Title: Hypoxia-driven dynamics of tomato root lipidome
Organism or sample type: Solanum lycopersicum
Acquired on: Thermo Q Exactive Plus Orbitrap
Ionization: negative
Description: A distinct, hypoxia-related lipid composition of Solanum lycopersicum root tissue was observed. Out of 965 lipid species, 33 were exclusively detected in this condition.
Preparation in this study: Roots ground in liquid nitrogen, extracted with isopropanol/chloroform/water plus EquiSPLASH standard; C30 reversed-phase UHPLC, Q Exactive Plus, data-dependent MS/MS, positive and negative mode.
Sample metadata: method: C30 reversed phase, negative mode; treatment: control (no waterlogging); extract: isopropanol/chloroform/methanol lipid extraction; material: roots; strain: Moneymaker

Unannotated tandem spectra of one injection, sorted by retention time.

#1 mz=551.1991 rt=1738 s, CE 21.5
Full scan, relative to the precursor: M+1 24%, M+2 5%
68.9942:11 112.9843:100

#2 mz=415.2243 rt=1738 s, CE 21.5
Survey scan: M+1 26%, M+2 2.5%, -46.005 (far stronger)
66.2551:16 69.6687:94 69.6730:100 97.2687:14 112.9844:22 232.7848:15

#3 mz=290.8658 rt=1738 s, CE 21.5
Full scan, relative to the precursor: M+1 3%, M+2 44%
164.8879:12 258.8758:100

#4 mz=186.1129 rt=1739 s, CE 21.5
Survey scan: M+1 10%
57.9743:2 80.8798:2 99.9239:2 115.9196:4 125.0960:51 139.8888:3 141.9048:4 142.8969:13 158.8921:27 186.1127:100

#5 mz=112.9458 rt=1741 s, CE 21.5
68.9942:100

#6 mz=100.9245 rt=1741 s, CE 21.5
57.0330:4 78.0501:2 100.9245:100

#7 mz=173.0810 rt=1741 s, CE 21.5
59.0123:11 76.9575:5 78.9530:10 83.0488:3 99.9242:5 111.0801:51 112.9843:18 115.9192:3 127.1118:7 129.0546:4 129.0905:5 129.8780:21 151.8879:3 158.1236:4 173.0810:100

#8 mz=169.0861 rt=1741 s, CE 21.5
71.0487:12 85.0023:5 97.0645:7 107.9305:5 125.0594:12 125.0959:100 132.8672:6 134.8642:25 134.8733:4 134.8932:11 169.0861:43

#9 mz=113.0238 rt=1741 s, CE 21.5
68.9942:100

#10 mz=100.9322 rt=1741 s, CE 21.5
91.0816:1 100.9322:100

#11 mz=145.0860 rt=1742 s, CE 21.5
83.0487:13 99.0800:6 99.9242:8 100.9322:40 101.0594:12 101.9321:3 115.9194:100 116.9195:10 116.9272:4 145.0859:10

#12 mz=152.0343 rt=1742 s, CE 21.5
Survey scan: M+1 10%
54.9970:2 120.8955:6 122.0359:3 152.0342:100

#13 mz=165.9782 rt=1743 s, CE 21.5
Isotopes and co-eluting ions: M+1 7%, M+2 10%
69.9189:7 121.0368:1 134.0052:1 141.0602:1 151.9590:1 165.9781:100

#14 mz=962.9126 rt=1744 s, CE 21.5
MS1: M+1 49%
212.0459:3 227.2014:30 241.2175:13 255.2330:100 269.2491:6 283.2652:18 367.3573:4 748.6375:4

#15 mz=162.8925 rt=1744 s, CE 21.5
70.0432:3 70.0474:13 118.9916:4 119.0494:4 135.0457:2 136.0040:1 162.8927:100

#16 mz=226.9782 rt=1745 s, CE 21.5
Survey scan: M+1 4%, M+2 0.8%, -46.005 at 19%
68.9942:8 112.9842:100

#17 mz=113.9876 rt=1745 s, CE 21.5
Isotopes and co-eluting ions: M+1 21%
57.0330:3 59.0486:4 68.9943:100 69.9976:85 97.9299:5 113.9877:15

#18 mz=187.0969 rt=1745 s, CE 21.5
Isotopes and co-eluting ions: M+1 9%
59.0122:3 99.9243:5 112.9844:2 115.9196:4 116.9271:3 125.0604:3 125.0959:54 141.1273:3 142.8969:14 143.8979:18 158.8919:23 159.8928:28 187.0970:100

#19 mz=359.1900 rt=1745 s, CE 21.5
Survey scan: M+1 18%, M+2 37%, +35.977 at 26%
70.0782:100 112.9842:40 150.8391:15 187.2145:15 221.9001:15 233.1648:46 246.1604:15 295.1796:22 359.1878:16

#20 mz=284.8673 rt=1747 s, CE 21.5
112.9846:4 158.8894:12 252.8771:100 284.8676:5

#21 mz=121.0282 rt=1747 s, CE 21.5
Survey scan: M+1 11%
50.4270:2 57.8344:2 70.5745:18 82.2995:3 83.6192:2 86.8540:2 94.0282:5 121.0283:100

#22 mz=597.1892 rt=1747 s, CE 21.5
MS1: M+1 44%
60.9544:3 70.9389:15 91.0205:9 100.9322:18 103.0226:3 112.9841:16 115.9193:44 158.9745:100 334.7252:4 457.8463:4 505.5013:5 551.6216:3

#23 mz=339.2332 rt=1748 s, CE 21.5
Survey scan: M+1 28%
163.1115:4 339.2330:100

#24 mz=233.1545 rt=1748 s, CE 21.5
72.9362:1 83.0488:2 112.9842:9 115.9192:1 117.9267:1 122.8956:1 137.0034:2 138.9988:37 144.9505:2 145.9223:1 157.8844:2 158.8848:2 159.8923:2 176.9422:1 188.9419:9 189.9403:1 200.8656:4 200.9389:5 201.8640:3 201.9396:7 233.1553:100

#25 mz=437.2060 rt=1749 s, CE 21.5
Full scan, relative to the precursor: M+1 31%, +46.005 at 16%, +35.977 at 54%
68.9942:11 70.9918:11 112.9843:100

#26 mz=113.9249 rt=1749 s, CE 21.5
57.0330:4 59.0488:5 68.9943:100 69.9976:88 97.9300:5 113.9250:36

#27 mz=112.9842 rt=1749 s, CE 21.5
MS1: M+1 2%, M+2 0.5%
68.9025:6 68.9943:100 112.9843:10

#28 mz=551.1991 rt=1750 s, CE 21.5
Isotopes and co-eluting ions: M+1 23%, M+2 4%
68.9943:12 112.9843:100

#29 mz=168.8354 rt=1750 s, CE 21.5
71.0488:4 97.0646:6 100.9662:6 123.0813:4 125.0594:6 125.0959:64 134.8642:7 153.0057:3 168.8352:100

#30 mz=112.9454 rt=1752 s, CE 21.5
68.9943:100
